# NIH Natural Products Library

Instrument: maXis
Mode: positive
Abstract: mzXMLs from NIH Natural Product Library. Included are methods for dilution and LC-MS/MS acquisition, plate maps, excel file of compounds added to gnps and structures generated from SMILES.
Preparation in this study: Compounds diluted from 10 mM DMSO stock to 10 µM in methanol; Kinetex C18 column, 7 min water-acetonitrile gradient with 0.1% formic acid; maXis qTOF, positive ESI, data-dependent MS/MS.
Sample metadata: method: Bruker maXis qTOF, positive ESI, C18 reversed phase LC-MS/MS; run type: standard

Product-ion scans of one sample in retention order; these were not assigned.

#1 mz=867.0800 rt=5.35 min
30-100%: m/z 453.165
10-30%: m/z 454.168; 455.167
0-10%: m/z 97.969; 290.843; 300.179; 313.253; 323.906; 329.027; 330.784; 337.924; 346.695; 354.180; 355.807; 376.122; 382.790; 386.929; 398.780; 424.149; 431.026; 449.470; 453.909; 454.094; 455.333; 456.173; 484.853; 622.704; 659.333

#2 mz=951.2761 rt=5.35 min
30-100%: m/z 437.192; 438.198
10-30%: m/z 303.123; 439.188
0-10%: m/z 135.083; 176.030; 225.949; 254.165; 299.111; 337.990; 359.168; 415.410; 435.209; 435.944; 436.788; 437.272; 453.030; 475.178; 509.755; 537.396; 538.148; 583.259; 600.760; 633.197; 640.762; 658.776; 767.940; 788.991

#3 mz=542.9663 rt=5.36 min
30-100%: m/z 112.076; 127.076; 130.161; 134.069; 155.066; 167.082; 195.075; 201.015; 261.029; 273.062; 276.027; 295.084; 308.030; 321.086; 322.044; 337.013; 358.007; 367.083; 368.896; 374.961; 389.866; 415.256; 419.991; 424.071; 433.935; 437.186; 439.488; 453.144

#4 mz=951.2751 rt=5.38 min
30-100%: m/z 437.194; 438.196
10-30%: m/z 439.218
0-10%: m/z 105.965; 209.081; 261.158; 269.951; 324.731; 370.197; 428.876; 435.343; 435.675; 437.001; 437.122; 437.256; 440.206; 479.911; 487.831; 492.179; 537.415; 538.398; 548.886; 613.812; 662.348; 681.471; 716.140; 836.005; 839.006

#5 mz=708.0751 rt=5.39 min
30-100%: m/z 437.191
10-30%: m/z 256.946; 303.119; 406.130; 412.787; 435.251; 438.199; 461.791
0-10%: m/z 113.948; 140.911; 220.922; 260.731; 283.353; 298.125; 323.373; 345.122; 391.854; 395.923; 399.288; 402.667; 428.271; 436.415; 439.200; 440.202; 447.069; 453.179; 457.166; 486.043

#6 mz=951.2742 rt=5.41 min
30-100%: m/z 437.192; 438.191
10-30%: m/z 172.037; 174.934; 200.024; 215.980; 220.030; 254.140; 287.972; 292.148; 334.825; 359.659; 402.899; 434.828; 439.208; 469.901; 472.004; 538.376; 538.418; 570.754; 586.124; 634.426; 636.744; 658.670; 699.651; 708.852; 734.019; 819.657

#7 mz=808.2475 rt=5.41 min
30-100%: m/z 537.399
10-30%: m/z 107.963; 121.065; 128.952; 132.991; 150.061; 181.936; 277.929; 312.046; 322.940; 325.898; 370.822; 406.796; 417.047; 438.204; 461.714; 515.050; 519.803; 539.415; 547.782; 558.209; 564.112; 567.141; 596.903; 626.943; 676.115; 697.631; 698.131

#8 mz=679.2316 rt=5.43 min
30-100%: m/z 112.074; 124.079; 235.044; 245.231; 291.152; 325.154; 365.963; 396.889; 400.167; 408.314; 410.323; 413.073; 426.218; 436.785; 437.186; 442.242; 458.311; 474.966; 476.911; 477.824; 486.117; 502.810; 537.586; 565.157; 588.752; 677.437
10-30%: m/z 487.048; 532.866

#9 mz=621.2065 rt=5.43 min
30-100%: m/z 107.064; 142.066; 149.065; 150.071; 162.951; 231.064; 294.100; 295.064; 317.097; 325.201; 329.135; 331.088; 343.084; 352.840; 367.938; 368.182; 380.865; 414.835; 424.194; 425.195; 436.248; 438.208; 439.213; 459.181; 461.735; 538.398; 555.147; 559.131

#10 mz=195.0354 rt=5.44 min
30-100%: m/z 95.048; 115.007; 121.028; 138.020; 149.059; 149.068; 179.099
10-30%: m/z 95.066; 117.112; 122.031; 139.037; 151.006; 164.091

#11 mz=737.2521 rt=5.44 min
30-100%: m/z 128.961; 158.961; 205.046; 230.928; 242.136; 276.944; 277.223; 283.085; 290.205; 328.959; 369.930; 392.883; 402.871; 408.218; 437.179; 457.698; 475.261; 537.400; 538.393; 610.680; 612.245; 624.752; 635.880; 666.930; 667.840; 679.390; 679.452; 693.044

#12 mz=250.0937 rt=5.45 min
30-100%: m/z 144.961; 147.070; 172.045; 185.915; 233.159
10-30%: m/z 176.969

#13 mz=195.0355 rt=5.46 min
30-100%: m/z 121.030; 121.047; 122.034; 133.073; 142.972; 149.058; 156.957; 174.966
10-30%: m/z 95.052; 96.058; 138.952; 182.092

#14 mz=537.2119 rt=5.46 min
30-100%: m/z 167.124; 209.093; 217.040; 256.000; 265.911; 275.033; 301.896; 302.941; 308.030; 308.799; 309.233; 310.316; 338.199; 360.392; 367.286; 371.198; 371.850; 403.331; 419.845; 433.207; 434.521; 437.172; 449.070; 482.155; 483.230; 495.771; 497.177; 535.646

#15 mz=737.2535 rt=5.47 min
30-100%: m/z 107.968; 110.037; 155.073; 200.102; 200.869; 235.994; 249.919; 316.942; 389.250; 409.840; 437.201; 457.183; 461.851; 465.889; 481.281; 481.762; 489.032; 522.357; 537.397; 540.724; 545.311; 565.124; 566.492; 586.640; 625.270; 633.819; 671.894; 702.123

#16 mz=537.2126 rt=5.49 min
30-100%: m/z 112.994; 133.064; 145.066; 179.086; 181.027; 182.998; 207.054; 241.134; 278.958; 282.055; 318.883; 327.005; 329.901; 355.046; 357.198; 363.143; 365.107; 369.207; 372.913; 401.215; 409.280; 413.251; 437.001; 524.911; 534.646
10-30%: m/z 164.073; 359.243; 531.007

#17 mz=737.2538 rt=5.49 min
30-100%: m/z 178.971; 311.126; 332.219; 372.038; 402.008; 405.816; 421.264; 432.134; 437.188; 438.204; 447.287; 471.870; 476.385; 492.885; 494.490; 501.762; 507.180; 537.401; 565.157; 568.269; 595.790; 613.200; 619.688; 671.228; 719.692; 726.746; 734.422; 735.404

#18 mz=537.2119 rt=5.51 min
30-100%: m/z 144.030; 160.985; 198.064; 206.985; 209.089; 222.905; 234.998; 261.017; 284.866; 291.060; 300.190; 302.924; 320.017; 321.051; 322.261; 359.847; 368.816; 369.211; 371.163; 393.135; 401.207; 405.748; 425.261; 435.209; 438.208; 443.209; 481.285; 533.078

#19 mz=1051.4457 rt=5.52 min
30-100%: m/z 129.054; 129.987; 537.392; 538.386
10-30%: m/z 321.129; 349.908; 362.957; 364.179; 384.915; 451.989; 465.334; 526.764; 538.418; 539.234; 613.343; 614.245; 627.755; 639.387; 689.752; 740.638; 762.281; 764.712; 781.045; 793.761; 805.033; 844.769; 885.089; 915.659

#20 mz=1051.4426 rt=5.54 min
30-100%: m/z 537.391; 538.392
10-30%: m/z 135.006; 236.006; 248.247; 288.925; 319.373; 390.893; 402.228; 411.174; 413.304; 421.003; 540.395; 556.193; 566.293; 579.143; 681.747; 728.281; 728.824; 754.717; 754.963; 775.720; 826.096; 904.438; 904.905; 974.040
0-10%: m/z 375.331; 539.308

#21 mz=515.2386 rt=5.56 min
30-100%: m/z 115.018; 136.988; 143.017; 164.941; 172.952; 205.048; 219.009; 226.042; 249.925; 253.011; 293.162; 298.802; 304.081; 313.200; 324.896; 326.818; 354.866; 437.188; 438.195; 445.176; 455.325; 458.780; 487.136; 491.776
10-30%: m/z 200.147; 273.191

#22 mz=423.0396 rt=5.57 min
30-100%: m/z 104.108; 149.074; 150.079; 201.168; 259.058; 287.118; 331.204; 349.125; 389.199; 405.163
10-30%: m/z 187.119; 231.067; 295.197; 404.214
0-10%: m/z 258.771; 361.253; 391.966

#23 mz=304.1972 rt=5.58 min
30-100%: m/z 156.096; 212.235
10-30%: m/z 116.927; 134.094; 135.013; 141.903; 142.981; 183.028; 183.052; 190.079; 213.247; 264.108
0-10%: m/z 213.202; 217.077

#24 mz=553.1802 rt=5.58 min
30-100%: m/z 249.119; 330.212; 455.293
10-30%: m/z 98.046; 149.070; 154.155; 168.940; 181.188; 183.831; 220.951; 230.127; 233.166; 239.902; 249.004; 249.035; 255.089; 287.060; 312.213; 313.165; 313.824; 331.222; 331.228; 332.215; 349.172; 391.144; 430.251; 431.270; 456.294

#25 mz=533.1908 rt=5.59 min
30-100%: m/z 112.075; 211.180; 225.203; 308.232
10-30%: m/z 100.110; 111.090; 112.935; 130.094; 131.090; 195.824; 209.124; 211.137; 225.229; 226.202; 227.137; 254.070; 259.158; 261.866; 262.904; 267.933; 336.270; 337.090; 395.883; 420.901; 432.863; 433.323; 434.315; 447.123

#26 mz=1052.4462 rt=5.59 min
30-100%: m/z 537.390; 538.404
10-30%: m/z 106.967; 114.105; 258.777; 265.963; 337.134; 351.126; 435.222; 438.197; 457.834; 474.901; 501.111; 537.936; 539.395; 555.372; 576.105; 577.458; 588.979; 597.788; 653.801; 668.184; 760.688; 770.700; 802.014; 882.368; 904.318; 935.519

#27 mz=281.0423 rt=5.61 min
30-100%: m/z 103.049; 105.067; 133.065; 133.087; 167.087; 195.993; 205.085; 227.955; 235.129
10-30%: m/z 106.073; 134.078; 151.946; 183.092; 184.095; 201.046; 208.908; 214.045; 223.107

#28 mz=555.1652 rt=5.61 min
30-100%: m/z 249.118; 330.215; 349.174
10-30%: m/z 115.043; 140.073; 144.932; 163.105; 193.884; 200.900; 248.768; 249.022; 250.124; 330.273; 331.216; 332.215; 350.075; 350.180; 384.353; 399.041; 430.257; 432.274; 455.210; 455.311; 456.304; 471.014
0-10%: m/z 152.069; 194.045; 233.162

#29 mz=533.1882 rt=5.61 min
30-100%: m/z 104.998; 112.074; 201.120; 209.118; 211.186; 212.181; 225.191; 308.229; 390.122; 426.172; 433.311
10-30%: m/z 101.123; 138.048; 171.013; 201.148; 243.939; 244.225; 253.052; 309.229; 321.357; 329.254; 363.165; 408.700; 412.846; 414.972; 428.843; 434.338; 508.826

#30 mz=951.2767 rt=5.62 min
30-100%: m/z 219.085; 429.028; 437.195; 438.191; 537.395; 538.386
10-30%: m/z 240.806; 247.292; 275.085; 291.080; 296.340; 315.158; 353.150; 354.232; 377.447; 430.051; 437.275; 439.208; 440.202; 525.175; 537.608; 545.101; 562.854; 566.718; 579.123; 664.828; 723.781; 752.716

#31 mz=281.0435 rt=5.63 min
30-100%: m/z 126.044; 128.113; 133.064; 135.081; 139.006; 156.039; 215.027; 219.059
10-30%: m/z 135.152; 162.126; 214.022; 219.168

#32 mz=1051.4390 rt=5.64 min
30-100%: m/z 537.394
10-30%: m/z 158.966; 339.052; 385.138; 387.113; 425.917; 455.049; 536.267; 538.398; 540.405; 565.246; 626.130; 730.297; 763.199; 774.672; 785.451
0-10%: m/z 277.889; 390.138; 420.974; 437.191; 459.151; 533.946; 537.046; 539.398; 632.992; 695.288; 912.464; 955.709

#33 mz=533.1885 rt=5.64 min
30-100%: m/z 108.966; 112.076; 129.992; 180.888; 202.078; 211.181; 234.928; 245.037; 258.908; 264.174; 277.047; 287.064; 302.910; 314.194; 367.678; 371.838; 377.907; 392.835; 395.221; 409.324; 415.228; 421.223; 436.980; 457.063
10-30%: m/z 270.075; 451.946
0-10%: m/z 190.002

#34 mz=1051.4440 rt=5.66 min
30-100%: m/z 537.390; 538.401
10-30%: m/z 170.204; 358.166; 366.111; 391.185; 466.240; 539.404; 539.466; 540.423; 571.068; 611.186
0-10%: m/z 316.219; 322.858; 323.989; 387.074; 442.125; 458.273; 462.882; 537.457; 539.803; 540.627; 542.721; 546.920; 586.977; 631.116; 767.759; 833.286

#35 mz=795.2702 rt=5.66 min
30-100%: m/z 175.952; 196.077; 226.950; 227.992; 232.124; 279.863; 353.132; 378.856; 379.139; 382.199; 393.870; 401.207; 433.919; 434.745; 437.168; 496.054; 501.789; 507.099; 537.397; 538.399; 639.841; 646.008; 663.075; 709.461; 757.295; 785.251; 793.491; 793.583

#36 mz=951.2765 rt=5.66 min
30-100%: m/z 437.196; 537.398
10-30%: m/z 202.075; 219.030; 230.922; 285.936; 305.131; 362.946; 398.831; 403.159; 407.952; 424.113; 439.259; 472.103; 502.882; 524.839; 537.854; 538.392; 539.364; 539.411; 540.405; 563.686; 631.711; 649.792; 763.474; 798.715; 800.055; 823.953

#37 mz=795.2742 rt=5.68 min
30-100%: m/z 116.055; 151.925; 158.962; 217.120; 281.157; 287.091; 340.876; 371.144; 397.894; 411.143; 421.866; 437.181; 437.218; 477.377; 502.802; 537.393; 550.128; 567.132; 594.757; 605.130; 606.085; 612.846; 676.706; 679.738; 712.514; 726.999; 729.201; 741.306

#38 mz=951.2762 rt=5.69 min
30-100%: m/z 107.972; 135.002; 165.010; 200.103; 275.132; 279.990; 301.098; 380.179; 381.087; 383.110; 428.091; 437.195; 438.198; 448.881; 537.396; 538.379; 557.133; 570.008; 575.037; 577.770; 642.059; 663.984; 685.922; 773.047; 852.540; 857.842; 862.085
10-30%: m/z 428.118

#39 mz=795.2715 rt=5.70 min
30-100%: m/z 107.968; 123.946; 177.017; 266.886; 294.934; 319.886; 343.135; 373.076; 384.046; 429.108; 448.206; 449.412; 484.005; 524.739; 541.197; 585.816; 605.233; 618.714; 647.401; 651.172; 657.359; 659.023; 678.582; 712.652; 735.859; 736.205; 756.726; 790.447

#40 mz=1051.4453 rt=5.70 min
30-100%: m/z 537.392; 538.390
10-30%: m/z 539.396
0-10%: m/z 177.070; 179.057; 216.923; 245.091; 245.147; 313.127; 325.801; 340.355; 343.129; 359.176; 369.203; 417.219; 429.116; 471.935; 537.465; 540.378; 598.023; 611.153; 668.602; 672.989; 683.105; 727.977; 774.359; 867.874; 883.399

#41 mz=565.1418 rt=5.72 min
30-100%: m/z 303.080; 359.160; 440.248; 441.314; 468.276
10-30%: m/z 132.991; 142.936; 226.947; 259.143; 308.978; 343.114; 350.206; 361.026; 379.050; 382.207; 386.984; 401.913; 440.294; 449.792; 479.092; 486.403; 505.179; 505.863; 508.396; 547.214; 562.227; 563.358; 563.375

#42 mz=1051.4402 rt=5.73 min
30-100%: m/z 537.398; 538.401
10-30%: m/z 445.887; 825.217
0-10%: m/z 226.959; 242.818; 250.183; 270.975; 280.973; 321.790; 357.146; 396.097; 396.878; 438.196; 450.045; 464.275; 468.293; 490.926; 513.386; 516.890; 537.974; 540.400; 618.263; 690.929; 695.467; 748.133; 828.003; 967.418

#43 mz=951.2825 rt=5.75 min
30-100%: m/z 437.193; 438.198; 537.391; 538.426
10-30%: m/z 104.963; 262.899; 332.234; 365.115; 388.894; 393.977; 437.256; 481.164; 517.696; 536.171; 538.389; 641.192; 647.264; 667.044; 690.250; 732.414; 736.826; 761.876; 765.710; 771.089; 835.069; 857.592; 868.086; 948.600

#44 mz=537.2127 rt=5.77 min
30-100%: m/z 137.903; 142.114; 142.941; 154.012; 163.042; 170.007; 175.045; 207.032; 235.096; 250.177; 261.088; 287.145; 289.020; 289.091; 292.986; 296.128; 304.089; 313.134; 323.968; 343.131; 346.107; 353.148; 372.814; 405.176; 445.081; 472.320; 534.385; 535.342

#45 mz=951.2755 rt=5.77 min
30-100%: m/z 437.190; 537.398; 539.400
10-30%: m/z 200.948; 234.176; 257.055; 278.885; 280.137; 287.142; 317.062; 331.179; 339.382; 371.186; 402.983; 407.225; 425.889; 453.260; 469.819; 482.159; 529.834; 537.130; 537.462; 538.399; 556.964; 559.235; 649.747; 656.762; 814.964

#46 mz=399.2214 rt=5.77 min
30-100%: m/z 158.969; 164.939; 224.952; 257.895; 290.789; 296.296; 296.334; 297.303; 318.048
10-30%: m/z 119.089; 166.841; 198.075; 209.228; 213.010; 224.988; 232.009; 267.058; 311.286; 325.094; 327.153; 356.845; 379.302

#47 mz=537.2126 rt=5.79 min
30-100%: m/z 107.965; 135.006; 155.964; 195.072; 222.834; 235.096; 271.060; 281.069; 316.959; 328.875; 337.138; 343.135; 357.021; 357.149; 359.156; 369.202; 373.898; 387.136; 405.155; 427.829; 429.284; 447.864; 462.385; 469.516; 519.109; 533.748; 535.359; 535.442

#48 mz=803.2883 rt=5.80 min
30-100%: m/z 537.395; 538.404
10-30%: m/z 99.880; 107.965; 128.954; 168.983; 250.189; 264.329; 290.151; 298.863; 302.072; 337.942; 420.843; 433.869; 446.849; 448.892; 468.357; 478.738; 485.170; 539.383; 540.390; 553.043; 578.994; 604.698; 609.067; 629.032; 695.052; 773.144

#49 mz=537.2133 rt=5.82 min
30-100%: m/z 109.099; 123.875; 137.100; 223.881; 268.060; 286.949; 290.059; 308.303; 314.335; 315.894; 325.843; 327.826; 343.136; 345.159; 351.403; 365.114; 369.221; 370.205; 371.155; 415.240; 419.261; 484.328; 485.793; 486.297; 534.333
10-30%: m/z 125.995; 233.086; 452.128

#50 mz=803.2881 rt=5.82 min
30-100%: m/z 537.393
10-30%: m/z 289.161; 538.394; 539.394
0-10%: m/z 134.997; 219.944; 233.089; 246.892; 256.079; 299.676; 338.748; 343.121; 357.236; 375.983; 386.123; 395.958; 404.999; 454.429; 455.112; 498.788; 512.870; 536.746; 538.597; 540.380; 541.404; 541.668; 555.818; 597.749

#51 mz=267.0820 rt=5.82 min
30-100%: m/z 98.985
10-30%: m/z 236.949; 239.160
0-10%: m/z 117.017; 174.158; 208.129
